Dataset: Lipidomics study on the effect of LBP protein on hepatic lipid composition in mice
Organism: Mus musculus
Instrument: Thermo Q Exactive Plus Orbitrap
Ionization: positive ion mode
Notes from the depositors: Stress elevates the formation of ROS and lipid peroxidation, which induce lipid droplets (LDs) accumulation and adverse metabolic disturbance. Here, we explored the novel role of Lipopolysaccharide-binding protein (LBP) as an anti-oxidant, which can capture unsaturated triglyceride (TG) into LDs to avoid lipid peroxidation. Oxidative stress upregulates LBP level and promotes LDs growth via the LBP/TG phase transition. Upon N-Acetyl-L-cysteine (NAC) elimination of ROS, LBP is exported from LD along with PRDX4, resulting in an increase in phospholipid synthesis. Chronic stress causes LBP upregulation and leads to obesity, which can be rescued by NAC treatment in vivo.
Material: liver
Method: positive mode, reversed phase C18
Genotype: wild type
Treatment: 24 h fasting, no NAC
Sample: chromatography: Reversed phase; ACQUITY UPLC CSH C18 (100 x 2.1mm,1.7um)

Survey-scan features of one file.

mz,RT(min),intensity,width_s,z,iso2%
972.796,17.64,2.3e6,6,1,-
930.768,17.64,2.3e6,7,1,-
892.737,17.64,2.3e6,5,1,-
928.750,17.64,2.2e6,5,1,-
218.189,17.64,2.1e6,7,-,-
842.722,17.64,2.0e6,5,1,-
918.840,17.64,2.0e6,5,-,-
974.814,17.64,1.9e6,6,-,-
890.816,17.64,1.9e6,104,-,-
858.755,17.64,1.9e6,6,1,-
902.734,17.64,1.9e6,6,-,-
970.784,17.64,1.9e6,5,1,-
976.830,17.64,1.7e6,6,-,-
901.721,17.64,1.6e6,7,-,-
887.786,17.64,1.6e6,33,-,-
907.768,17.64,1.6e6,15,1,-
765.576,17.64,1.6e6,195,-,-
853.725,17.64,1.5e6,35,1,-
816.704,17.64,1.5e6,8,-,-
874.883,17.64,1.5e6,24,-,-
734.568,17.64,1.5e6,8,-,-
627.535,17.64,1.4e6,5,-,-
927.740,17.64,1.4e6,6,-,-
917.832,17.64,1.4e6,43,-,-
740.522,17.64,1.4e6,7,-,-
1097.013,17.64,1.4e6,6,-,-
966.845,17.64,1.3e6,4,-,-
913.801,17.64,1.2e6,30,-,-
969.771,17.64,1.2e6,10,-,-
662.572,17.64,1.1e6,138,1,-
819.725,17.64,1.1e6,5,-,-
744.553,17.64,1.1e6,8,-,-
218.196,17.64,1.1e6,7,-,-
940.830,17.64,1.1e6,7,-,-
876.899,17.64,1.0e6,21,-,-
815.698,17.64,1.0e6,10,-,-
224.693,17.64,9.9e5,7,-,-
942.752,17.64,9.7e5,8,-,-
684.557,17.64,9.5e5,8,-,-
866.722,17.64,9.2e5,10,-,-
